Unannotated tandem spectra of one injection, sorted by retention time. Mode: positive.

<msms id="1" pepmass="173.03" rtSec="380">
<mz_array>71.989 80.953 89.039 90.024 98.998 108.979 115.992 125.903 126.947 128.110 130.046 130.958 131.870 137.027 140.990 144.980 154.940 156.037</mz_array>
<intensity_array>735 725 1410 1097 1052 884 507 670 2085 615 856 490 4583 1545 353 842 10000 1924</intensity_array>
</msms>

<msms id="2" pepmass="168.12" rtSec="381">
<mz_array>112.005 125.905 126.911 149.964 150.965</mz_array>
<intensity_array>455 1224 1188 1310 10000</intensity_array>
</msms>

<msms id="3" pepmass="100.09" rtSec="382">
<mz_array>56.001 57.026 57.940 72.016 72.896 78.916 82.028 83.001</mz_array>
<intensity_array>490 1085 1019 3086 2355 307 3877 10000</intensity_array>
</msms>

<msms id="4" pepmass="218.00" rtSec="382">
<mz_array>128.030 145.027 146.127 155.105 155.923 160.175 161.989 171.897 172.995 174.111 175.019 175.908 187.136 190.059 194.989 198.990 200.016 201.031</mz_array>
<intensity_array>2783 1295 1649 3269 2593 817 4016 8691 2959 1214 4624 3245 1203 3975 767 4380 10000 7310</intensity_array>
</msms>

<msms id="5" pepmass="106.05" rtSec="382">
<mz_array>59.682 78.966 84.847 85.502 87.927 93.954 94.475</mz_array>
<intensity_array>1082 461 1801 9780 10000 4177 1247</intensity_array>
</msms>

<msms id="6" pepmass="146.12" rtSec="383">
<mz_array>57.913 71.892 73.034 86.050 88.052 89.935 100.033 101.942 103.914 110.121 116.020 117.964 128.043 128.888 133.942 137.033</mz_array>
<intensity_array>422 544 609 1556 1233 1001 3066 1532 2438 907 806 6348 10000 8208 1438 344</intensity_array>
</msms>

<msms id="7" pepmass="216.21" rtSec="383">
<mz_array>75.038 153.088 157.143 160.028 163.801 170.069 171.130 172.120 174.125 174.960 176.090 179.021 180.053 181.229 188.049 188.969 198.110 199.069</mz_array>
<intensity_array>670 529 1307 968 614 1774 7002 805 555 3252 850 1331 898 2151 1547 556 9561 10000</intensity_array>
</msms>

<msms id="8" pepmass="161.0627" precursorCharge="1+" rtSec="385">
<mz_array>118.924 119.860 136.937 137.917 143.992</mz_array>
<intensity_array>4724 10000 365 1047 444</intensity_array>
</msms>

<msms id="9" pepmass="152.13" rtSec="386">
<mz_array>90.044 107.908 109.844 110.902 124.036 133.930 134.929</mz_array>
<intensity_array>1061 844 445 1030 627 2788 10000</intensity_array>
</msms>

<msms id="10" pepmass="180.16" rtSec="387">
<mz_array>89.943 97.898 110.951 119.910 134.112 135.831 137.089 138.034 139.025 144.047 147.808 152.017 153.150 162.126 163.001 164.876</mz_array>
<intensity_array>2523 2055 542 1860 1513 963 842 1353 1621 560 1107 6728 985 8755 10000 1665</intensity_array>
</msms>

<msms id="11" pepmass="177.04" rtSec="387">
<mz_array>130.844 132.911 134.934 135.922 148.931 158.965 168.015</mz_array>
<intensity_array>10000 373 684 618 3821 3037 2903</intensity_array>
</msms>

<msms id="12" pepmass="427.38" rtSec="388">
<mz_array>128.940 251.174 268.120 268.926 287.087 301.125 390.839 405.027 409.023</mz_array>
<intensity_array>2399 692 396 10000 4634 1014 1046 504 529</intensity_array>
</msms>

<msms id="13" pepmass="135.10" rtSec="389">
<mz_array>72.896 107.003 116.996</mz_array>
<intensity_array>7671 797 10000</intensity_array>
</msms>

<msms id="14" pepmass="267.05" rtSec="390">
<mz_array>152.145 161.114 165.203 182.000 191.084 196.148 200.948 207.090 211.041 221.010 223.032 225.201 226.078 230.993 238.980 248.994 250.293 257.902</mz_array>
<intensity_array>909 814 2115 444 1146 1914 834 888 2510 7964 740 1042 4026 2067 1516 10000 535 972</intensity_array>
</msms>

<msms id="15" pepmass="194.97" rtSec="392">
<mz_array>57.983 88.862 133.114 135.038 138.018 152.841 153.849 158.944 177.029 178.083</mz_array>
<intensity_array>446 1246 1302 2710 426 335 10000 349 2362 356</intensity_array>
</msms>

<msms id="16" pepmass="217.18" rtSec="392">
<mz_array>73.000 80.872 98.900 111.002 127.002 128.947 140.872 154.986 156.843 171.060 172.037 173.180 174.890 176.019 189.175 196.221 199.093 199.869</mz_array>
<intensity_array>2712 878 2294 1737 4414 1477 721 8818 810 7725 2301 5146 5830 10000 1328 2433 8169 2091</intensity_array>
</msms>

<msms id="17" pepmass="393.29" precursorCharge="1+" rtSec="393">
<mz_array>113.944 148.933 149.933 151.050 167.002 167.937 170.786 253.265 261.093 262.786 274.056 275.797 281.126 347.111 351.720 384.851</mz_array>
<intensity_array>870 10000 9517 2042 1393 8442 638 1459 2078 2903 446 2771 414 991 2190 1296</intensity_array>
</msms>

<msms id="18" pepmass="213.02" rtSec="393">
<mz_array>88.062 118.900 121.095 122.990 155.175 166.896 169.044 170.044 171.033 172.051 174.876 177.145 178.087 181.124 184.066 194.182 195.042 195.942</mz_array>
<intensity_array>1065 1606 333 580 458 10000 343 312 604 1158 309 1366 328 534 341 598 5425 476</intensity_array>
</msms>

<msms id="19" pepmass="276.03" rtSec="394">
<mz_array>86.123 107.913 136.881 143.908 157.990 197.184 203.956 206.168 216.905 230.107 231.187 234.985 241.152 247.217 253.055 258.232 258.966</mz_array>
<intensity_array>715 550 357 1284 1871 1127 1941 695 1486 430 498 10000 518 1105 4192 9146 433</intensity_array>
</msms>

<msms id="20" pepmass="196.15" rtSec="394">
<mz_array>80.994 94.886 97.973 112.004 113.864 118.984 133.142 134.067 136.070 137.076 149.999 150.963 153.983 154.820 160.985 168.051 178.121 179.046</mz_array>
<intensity_array>491 501 485 504 441 1327 700 464 403 1228 933 695 1508 5767 6875 1052 1426 10000</intensity_array>
</msms>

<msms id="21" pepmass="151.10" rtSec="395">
<mz_array>88.908 106.995 109.012 109.885 123.003 130.133 132.986 138.086</mz_array>
<intensity_array>10000 1283 402 4282 754 7183 7544 463</intensity_array>
</msms>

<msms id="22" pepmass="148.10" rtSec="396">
<mz_array>72.039 103.925 104.992 105.917 113.952 119.999 120.916 126.905 127.947 129.893 139.115</mz_array>
<intensity_array>2445 7030 8152 535 1048 2663 2706 10000 3776 5658 5189</intensity_array>
</msms>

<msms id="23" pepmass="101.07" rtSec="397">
<mz_array>59.012 73.002 73.985 82.924 84.006</mz_array>
<intensity_array>10000 2454 4312 6035 2393</intensity_array>
</msms>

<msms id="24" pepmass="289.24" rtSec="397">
<mz_array>116.080 143.078 171.053 194.945 213.231 231.061 242.852 246.160 247.929 270.940 273.954</mz_array>
<intensity_array>584 690 1116 526 369 10000 3325 434 4014 5225 534</intensity_array>
</msms>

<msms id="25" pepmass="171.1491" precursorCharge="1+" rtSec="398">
<mz_array>71.909 88.986 90.053 115.909 125.909 130.041 130.955 144.007 154.006 154.932 160.900</mz_array>
<intensity_array>641 3894 2218 731 10000 661 770 1052 1718 1276 368</intensity_array>
</msms>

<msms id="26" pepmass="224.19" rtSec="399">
<mz_array>164.155 165.022 178.075 179.060 182.861 196.024 205.859 207.014</mz_array>
<intensity_array>520 3311 2101 10000 2428 383 483 1213</intensity_array>
</msms>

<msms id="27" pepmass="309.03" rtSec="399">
<mz_array>204.028 207.033 217.070 235.051 263.085 264.193 265.945 267.859 271.311 272.858 290.877 292.361 300.072 303.875 309.032</mz_array>
<intensity_array>400 354 814 737 10000 1227 456 8037 753 2842 4226 479 1348 3130 464</intensity_array>
</msms>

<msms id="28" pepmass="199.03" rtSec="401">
<mz_array>67.003 68.899 71.970 80.933 82.958 85.974 92.964 94.958 96.903 100.039 107.008 110.918 113.979 121.009 157.941 163.059 180.053 181.147</mz_array>
<intensity_array>1721 4314 1980 5004 10000 1797 3235 4624 8475 2513 5322 4577 1949 5054 7272 2574 2014 2518</intensity_array>
</msms>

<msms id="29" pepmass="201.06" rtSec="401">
<mz_array>94.987 97.093 107.037 114.027 128.978 146.993 155.023 156.092 159.009 159.812 164.054 165.017 168.808 171.199 173.142 182.133 183.029 192.135</mz_array>
<intensity_array>712 726 567 988 3525 685 3843 1167 833 5137 504 1642 469 673 2373 715 10000 548</intensity_array>
</msms>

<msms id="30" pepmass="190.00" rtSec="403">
<mz_array>100.991 134.158 144.119 146.112 146.924 148.917 154.154 157.867 159.976 161.060 166.943 171.117 172.098 173.062 180.980</mz_array>
<intensity_array>986 414 758 424 317 10000 788 320 744 515 1011 735 2668 3687 722</intensity_array>
</msms>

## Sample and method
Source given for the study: sea water
Acquired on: TSQ Vantage (Thermo Scientific)
Material: surface seawater
Setting: coastal bay, surface water
Method: reverse phase LC, TSQ Vantage SRM, ESI
Project: MetaboLights MTBLS293 - GNPS Metabolites from surface seawater collected in Narragansett Bay
